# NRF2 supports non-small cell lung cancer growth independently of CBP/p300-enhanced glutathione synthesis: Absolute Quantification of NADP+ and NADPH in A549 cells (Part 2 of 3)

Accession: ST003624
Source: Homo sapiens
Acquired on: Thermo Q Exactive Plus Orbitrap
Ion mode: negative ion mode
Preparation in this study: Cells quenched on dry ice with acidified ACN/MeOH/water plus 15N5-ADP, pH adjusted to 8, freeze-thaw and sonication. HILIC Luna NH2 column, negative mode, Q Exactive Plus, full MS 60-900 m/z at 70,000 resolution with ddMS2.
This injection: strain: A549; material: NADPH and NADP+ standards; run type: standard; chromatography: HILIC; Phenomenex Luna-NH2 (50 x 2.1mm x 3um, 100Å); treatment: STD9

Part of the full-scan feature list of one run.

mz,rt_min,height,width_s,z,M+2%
60.020,7.13,3.9e4,2,-,-
155.002,7.14,3.9e5,14,-,-
76.970,7.14,3.4e5,2,-,-
141.012,7.14,2.8e5,6,-,-
99.926,7.14,6.8e4,7,-,-
442.980,7.14,4.6e4,75,-,-
216.983,7.14,4.0e4,6,-,-
141.030,7.14,3.5e4,4,-,-
217.027,7.14,2.8e4,6,-,-
132.982,7.15,4.5e5,3,-,-
73.030,7.15,4.3e5,3,-,-
143.021,7.15,2.9e5,5,-,-
172.952,7.15,7.5e4,4,-,-
94.981,7.15,1.1e6,4,-,-
141.035,7.17,3.4e4,2,-,-
243.033,7.18,4.7e4,12,3,-
94.981,7.19,1.1e6,3,-,-
156.944,7.19,1.0e6,6,-,-
61.988,7.19,9.5e5,2,-,-
68.996,7.19,1.1e5,9,-,-
142.017,7.19,4.1e4,6,-,-
173.962,7.19,3.7e4,5,-,-
172.966,7.19,6.9e4,10,-,-
141.012,7.21,2.9e5,7,-,-
156.944,7.22,9.8e5,2,-,-
175.043,7.22,9.2e5,5,-,-
73.030,7.22,4.2e5,7,-,-
172.950,7.22,8.3e4,20,-,-
232.967,7.22,2.8e4,168,-,-
96.978,7.22,3.5e4,190,-,-
216.981,7.23,4.1e4,7,-,-
155.947,7.24,1.5e6,1,-,-
156.944,7.24,1.1e6,3,-,-
175.043,7.24,9.0e5,1,-,-
99.007,7.24,2.4e5,8,-,-
173.962,7.24,2.9e4,2,-,-
172.952,7.27,7.8e4,2,-,-
172.966,7.27,6.6e4,6,-,-
99.007,7.28,2.0e5,2,-,-
94.981,7.31,1.1e6,3,-,-
156.944,7.31,1.0e6,4,-,-
61.988,7.31,1.0e6,6,-,-
175.043,7.31,9.3e5,4,-,-
141.012,7.31,2.9e5,5,-,-
83.025,7.31,2.1e5,42,-,-
299.013,7.31,3.0e4,3,-,-
154.959,7.31,2.6e4,4,-,-
76.970,7.32,3.1e5,12,-,-
217.023,7.32,4.5e4,4,-,-
141.028,7.32,4.5e4,13,-,-
132.982,7.33,4.3e5,2,-,-
217.027,7.34,2.9e4,4,-,-
172.950,7.35,8.5e4,13,-,-
172.952,7.35,7.5e4,2,-,-
61.988,7.36,1.0e6,6,-,-
132.982,7.36,4.2e5,3,1,-
99.926,7.36,7.9e4,211,-,-
216.982,7.36,4.2e4,17,-,-
143.021,7.36,3.0e5,6,-,-
141.012,7.36,2.9e5,5,-,-
172.966,7.38,6.5e4,6,-,-
365.556,7.39,5.5e4,5,-,-
216.980,7.39,3.3e4,4,-,-
132.982,7.39,4.5e5,2,-,-
156.944,7.40,1.0e6,3,-,-
94.981,7.41,1.1e6,13,-,-
430.835,7.41,4.0e4,19,-,-
143.021,7.41,3.0e5,5,-,-
141.012,7.41,2.9e5,4,-,-
99.007,7.42,2.1e5,7,-,-
175.043,7.43,8.9e5,1,-,-
172.951,7.43,7.4e4,7,-,-
173.962,7.43,3.3e4,15,-,-
202.030,7.43,2.8e4,5,-,-
132.982,7.44,4.5e5,3,1,-
172.966,7.45,6.6e4,6,-,-
141.033,7.45,3.0e4,5,-,-
217.036,7.45,2.6e4,7,-,-
136.992,7.47,7.5e4,24,-,-
141.012,7.48,2.9e5,11,-,-
217.027,7.48,2.9e4,5,-,-
175.043,7.49,9.2e5,4,-,-
154.941,7.49,1.2e5,12,-,-
76.970,7.50,3.0e5,5,-,-
154.956,7.50,8.1e4,4,-,-
141.012,7.50,2.8e5,10,-,-
61.988,7.51,1.0e6,10,-,-
132.982,7.51,4.5e5,3,-,-
142.017,7.53,2.4e5,3,-,-
217.023,7.54,3.9e4,16,-,-
376.045,7.54,2.8e4,8,-,-
217.033,7.54,2.8e4,2,-,-
156.944,7.55,1.0e6,1,-,-
143.021,7.56,3.0e5,4,-,-
142.017,7.58,4.2e5,3,-,-
172.966,7.58,6.8e4,2,-,-
172.969,7.58,2.8e4,3,-,-
156.944,7.58,1.0e6,2,-,-
132.982,7.59,4.8e5,3,-,-
99.007,7.59,2.3e5,14,-,-
216.973,7.59,2.9e4,18,-,-
175.043,7.60,9.3e5,6,-,-
120.022,7.61,5.2e5,2,-,-
216.983,7.61,4.3e4,10,-,-
143.021,7.61,3.1e5,5,-,-
172.966,7.61,6.7e4,6,-,-
331.036,7.61,6.1e4,13,-,-
156.944,7.62,1.1e6,2,-,-
285.041,7.62,2.5e5,12,1,-
205.013,7.62,1.1e5,12,-,-
172.951,7.62,8.0e4,14,-,-
132.982,7.62,4.4e5,3,-,-
241.051,7.62,1.1e5,12,1,-
351.013,7.62,8.1e4,13,1,-
120.022,7.63,5.3e5,7,-,-
196.053,7.63,1.2e5,13,-,-
120.524,7.63,1.0e5,11,-,-
76.970,7.64,3.0e5,2,-,-
175.002,7.65,9.3e4,12,2,-
164.012,7.66,1.4e6,13,2,-
142.518,7.66,8.6e4,14,-,-
197.061,7.66,3.6e4,11,-,-
142.017,7.66,5.1e5,5,-,-
156.944,7.67,1.0e6,4,-,-
155.947,7.68,1.4e6,2,-,-
142.017,7.68,5.4e5,2,-,-
175.043,7.70,9.1e5,2,-,-
172.966,7.70,6.2e4,6,-,-
254.949,7.71,2.6e4,9,-,-
73.030,7.71,4.4e5,5,-,-
143.021,7.71,3.0e5,3,-,-
172.950,7.71,7.2e4,4,-,-
175.043,7.72,9.3e5,3,-,-
142.017,7.72,3.9e5,3,-,-
172.951,7.72,7.5e4,6,-,-
94.981,7.74,1.1e6,18,-,-
76.970,7.74,3.1e5,7,-,-
172.966,7.75,6.7e4,5,-,-
143.021,7.76,3.0e5,4,-,-
216.983,7.76,4.4e4,14,-,-
217.026,7.77,3.2e4,16,-,-
156.944,7.78,1.0e6,7,-,-
132.982,7.78,4.6e5,3,-,-
99.007,7.78,2.3e5,5,-,-
172.950,7.78,8.9e4,3,-,-
141.034,7.78,3.0e4,23,-,-
175.043,7.79,9.3e5,4,-,-
196.903,7.79,2.7e4,5,-,-
172.966,7.79,6.6e4,8,-,-
73.030,7.80,4.1e5,4,-,-
76.970,7.80,3.0e5,2,-,-
132.982,7.82,4.4e5,2,-,-
73.030,7.82,4.2e5,2,-,-
61.988,7.83,1.0e6,20,-,-
76.970,7.83,3.1e5,4,-,-
141.012,7.84,3.1e5,13,-,-
143.021,7.85,3.1e5,3,-,-
175.043,7.86,1.0e6,7,-,-
172.951,7.86,8.4e4,6,-,-
173.962,7.86,3.2e4,7,-,-
132.982,7.86,4.4e5,2,-,-
217.027,7.86,3.3e4,3,-,-
73.030,7.87,4.0e5,3,-,-
143.021,7.87,3.1e5,6,-,-
142.017,7.87,4.8e4,5,-,-
117.020,7.87,7.1e4,70,-,-
141.012,7.88,3.0e5,9,-,-
243.033,7.89,4.1e4,3,-,-
155.952,7.89,3.0e4,13,-,-
94.981,7.90,1.1e6,2,-,-
172.966,7.90,6.7e4,4,-,-
132.982,7.91,4.6e5,5,-,-
76.970,7.91,3.3e5,5,-,-
217.023,7.91,4.4e4,10,-,-
141.028,7.91,4.3e4,21,-,-
73.030,7.91,4.2e5,7,-,-
216.979,7.91,2.9e4,3,-,-
141.012,7.92,2.9e5,5,-,-
217.030,7.92,3.1e4,2,-,-
216.974,7.92,2.9e4,11,-,-
136.992,7.93,7.9e4,10,-,-
172.951,7.93,7.8e4,10,-,-
376.045,7.93,3.0e4,9,-,-
94.981,7.95,1.1e6,6,-,-
76.970,7.95,3.3e5,2,-,-
154.956,7.95,7.7e4,7,-,-
141.012,7.97,3.0e5,5,-,-
156.944,7.97,9.5e5,4,-,-
143.021,7.97,3.1e5,4,-,-
172.966,7.99,6.9e4,4,-,-
60.020,7.99,3.9e4,2,-,-
76.970,7.99,3.2e5,2,-,-
141.006,7.99,3.8e4,6,-,-
217.027,8.00,2.6e4,6,-,-
155.947,8.00,1.5e6,4,-,-
156.944,8.02,1.1e6,2,-,-
141.012,8.02,2.9e5,4,-,-
172.952,8.02,7.2e4,3,-,-
61.988,8.02,1.0e6,3,-,-
172.966,8.02,6.1e4,3,-,-
76.970,8.04,3.3e5,2,-,-
173.962,8.04,3.4e4,14,-,-
73.030,8.04,3.7e5,2,-,-
217.023,8.04,4.4e4,8,-,-
216.968,8.05,3.0e4,6,-,-
217.033,8.05,2.6e4,20,-,-
94.981,8.06,1.1e6,3,-,-
503.005,8.06,2.6e4,2,-,-
60.020,8.07,3.8e4,2,-,-
76.970,8.08,3.1e5,2,-,-
172.968,8.08,2.7e4,2,-,-
94.981,8.10,1.1e6,2,-,-
73.030,8.10,4.1e5,3,-,-
172.952,8.10,7.2e4,10,-,-
76.970,8.11,2.9e5,2,-,-
132.982,8.12,4.6e5,10,-,-
116.929,8.12,2.6e5,38,-,-
726.966,8.12,4.1e4,32,-,-
216.983,8.12,3.3e4,3,-,-
366.058,8.13,3.2e4,2,-,-
94.981,8.14,1.0e6,3,-,-
141.034,8.14,3.6e4,4,-,-
217.035,8.14,2.9e4,5,-,-
141.012,8.14,2.8e5,5,1,-
156.944,8.15,1.1e6,3,-,-
299.013,8.15,3.0e4,4,-,-
132.982,8.15,4.4e5,2,-,-
76.970,8.16,3.1e5,3,-,-
83.025,8.16,2.1e5,38,-,-
94.981,8.17,1.1e6,2,-,-
73.030,8.17,4.1e5,3,-,-
141.001,8.18,3.5e4,4,-,-
217.027,8.18,3.0e4,9,-,-
143.021,8.19,3.1e5,8,-,-
141.030,8.19,3.4e4,4,-,-
173.962,8.20,3.0e4,10,-,-
94.981,8.21,1.1e6,2,-,-
132.982,8.21,4.5e5,4,-,-
73.030,8.21,3.6e5,2,-,-
359.015,8.22,8.0e4,216,-,-
216.980,8.22,3.1e4,4,-,-
562.960,8.22,2.7e4,6,-,-
156.944,8.22,1.0e6,1,-,-
61.988,8.23,9.5e5,4,-,-
154.942,8.24,1.2e5,10,-,-
61.021,8.24,6.5e4,2,-,-
94.981,8.25,1.1e6,4,-,-
217.034,8.25,2.6e4,6,-,-
132.982,8.27,4.6e5,2,-,-
143.021,8.27,3.1e5,5,-,-
156.944,8.27,1.1e6,4,-,-
175.043,8.27,9.8e5,6,-,-
172.966,8.27,7.2e4,20,-,-
76.970,8.29,3.3e5,1,-,-
141.012,8.29,3.1e5,12,-,-
172.950,8.29,8.4e4,14,-,-
61.988,8.31,9.5e5,3,-,-
216.980,8.31,3.2e4,2,-,-
141.027,8.32,5.7e4,1,-,-
132.982,8.33,4.2e5,2,-,-
73.030,8.33,4.1e5,7,-,-
173.962,8.34,2.7e4,7,-,-
99.007,8.35,2.4e5,10,-,-
216.983,8.35,4.4e4,9,-,-
202.030,8.35,3.5e4,5,-,-
141.033,8.35,3.1e4,5,-,-
94.981,8.36,1.1e6,3,-,-
156.944,8.36,1.1e6,5,-,-
132.982,8.36,4.5e5,2,-,-
76.970,8.36,3.0e5,4,-,-
172.948,8.36,3.3e4,18,-,-
496.988,8.37,5.1e4,58,-,-
143.021,8.39,3.0e5,7,-,-
141.012,8.39,3.1e5,13,-,-
155.947,8.40,1.5e6,2,-,-
94.981,8.42,1.1e6,7,-,-
141.034,8.42,3.7e4,3,-,-
217.030,8.42,2.8e4,7,-,-
217.034,8.42,2.8e4,11,-,-
216.974,8.42,2.6e4,6,-,-
141.032,8.43,3.5e4,2,-,-
216.980,8.43,3.4e4,6,-,-
155.002,8.43,3.8e5,13,-,-
172.966,8.43,7.2e4,18,-,-
141.028,8.43,5.2e4,20,-,-
299.013,8.43,3.5e4,11,-,-
89.025,8.44,1.5e5,77,-,-
243.368,8.46,2.6e4,5,-,-
156.944,8.46,1.1e6,5,-,-
61.988,8.47,1.0e6,8,-,-
175.043,8.47,1.0e6,10,-,-
73.030,8.47,4.4e5,6,-,-
99.007,8.47,2.3e5,5,-,-
376.045,8.47,3.0e4,4,2,-
76.970,8.48,2.9e5,3,-,-
217.036,8.49,2.7e4,2,-,-
132.982,8.49,4.9e5,8,-,-
141.035,8.49,2.9e4,3,-,-
154.954,8.50,1.2e5,140,-,-
154.958,8.50,3.0e4,7,-,-
232.937,8.50,2.7e4,12,-,-
217.029,8.51,2.7e4,5,-,-
83.025,8.51,2.1e5,1,-,-
99.007,8.51,2.0e5,3,-,-
173.962,8.51,3.0e4,6,-,-
175.043,8.52,9.3e5,2,-,-
76.970,8.53,2.9e5,2,-,-
156.944,8.54,1.2e6,13,-,-
94.981,8.54,1.1e6,2,-,-
61.988,8.54,1.0e6,4,-,-
175.043,8.54,1.0e6,3,-,-
73.030,8.54,4.1e5,4,-,-
143.021,8.54,3.5e5,6,-,-
68.996,8.54,1.4e5,80,-,-
703.006,8.54,3.0e4,2,-,-
141.012,8.55,3.0e5,16,-,-
243.367,8.55,2.8e4,5,-,-
94.981,8.56,1.1e6,1,-,-
243.033,8.57,4.8e4,11,-,-
540.002,8.57,2.8e4,7,-,-
175.043,8.59,9.4e5,1,-,-
76.970,8.59,3.2e5,6,-,-
143.021,8.59,3.1e5,10,-,-
172.951,8.59,7.5e4,12,-,-
216.980,8.61,3.3e4,12,-,-
132.982,8.62,4.6e5,3,-,-
172.951,8.62,8.6e4,10,-,-
94.981,8.64,1.1e6,5,-,-
61.988,8.65,1.0e6,7,-,-
73.030,8.65,4.2e5,3,-,-
83.025,8.65,2.2e5,26,-,-
217.037,8.65,2.9e4,4,-,-
216.972,8.66,2.8e4,2,-,-
94.981,8.66,1.1e6,3,-,-
132.982,8.66,4.7e5,3,-,-
141.012,8.67,2.6e5,7,-,-
96.970,8.67,3.6e4,20,-,-
175.043,8.68,1.0e6,5,-,-
217.033,8.68,2.8e4,9,-,-
141.012,8.69,2.8e5,8,-,-
76.970,8.69,2.7e5,2,-,-
172.950,8.69,6.7e4,4,-,-
216.983,8.69,3.8e4,5,-,-
216.972,8.70,3.0e4,4,-,-
175.043,8.71,9.5e5,6,-,-
132.982,8.72,4.3e5,2,-,-
76.970,8.73,3.0e5,2,-,-
141.023,8.73,2.7e5,36,-,-
172.966,8.73,7.2e4,19,-,-
172.950,8.74,7.4e4,29,-,-
73.030,8.75,3.8e5,3,-,-
141.012,8.76,3.0e5,10,-,-
76.970,8.76,3.0e5,3,-,-
141.030,8.76,3.9e4,10,-,-
216.982,8.76,4.3e4,12,-,-
60.020,8.76,3.9e4,3,-,-
132.982,8.78,4.6e5,17,-,-
155.002,8.78,4.0e5,17,-,-
99.007,8.78,2.4e5,10,-,-
117.020,8.78,6.5e4,42,-,-
155.951,8.79,3.1e4,6,-,-
99.007,8.80,2.2e5,2,-,-
173.962,8.80,3.3e4,9,-,-
94.981,8.81,1.1e6,3,-,-
61.988,8.81,9.9e5,8,-,-
175.043,8.81,9.6e5,4,-,-
76.970,8.81,2.9e5,2,-,-
73.030,8.81,3.9e5,2,-,-
76.970,8.84,2.9e5,2,-,-
156.944,8.84,1.2e6,4,-,-
94.981,8.84,1.1e6,2,-,-
172.966,8.84,6.3e4,11,-,-
73.030,8.85,4.0e5,4,-,-
216.972,8.86,2.6e4,7,-,-
141.012,8.86,2.9e5,7,-,-
154.942,8.89,1.2e5,14,-,-
141.034,8.90,2.7e4,5,-,-
94.981,8.90,1.1e6,4,-,-
143.021,8.90,3.1e5,10,-,-
76.970,8.90,2.9e5,3,-,-
156.944,8.91,1.0e6,4,-,-
61.988,8.91,9.8e5,4,-,-
175.043,8.91,9.6e5,4,-,-
73.030,8.91,4.3e5,3,-,-
376.997,8.91,3.0e4,34,-,-
76.970,8.93,3.0e5,2,-,-
216.982,8.94,4.3e4,7,-,-
155.947,8.95,1.5e6,3,-,-
172.966,8.95,7.0e4,6,-,-
156.944,8.96,9.4e5,2,-,-
299.013,8.96,3.3e4,8,-,-
61.988,8.97,1.0e6,3,-,-
73.030,8.98,4.0e5,3,-,-
141.012,8.98,2.9e5,8,-,-
76.970,8.98,2.9e5,3,-,-
99.007,8.98,1.8e5,2,-,-
155.947,9.01,1.5e6,3,-,-
156.944,9.01,9.8e5,3,-,-
175.043,9.01,9.5e5,6,-,-
61.988,9.01,9.8e5,2,-,-
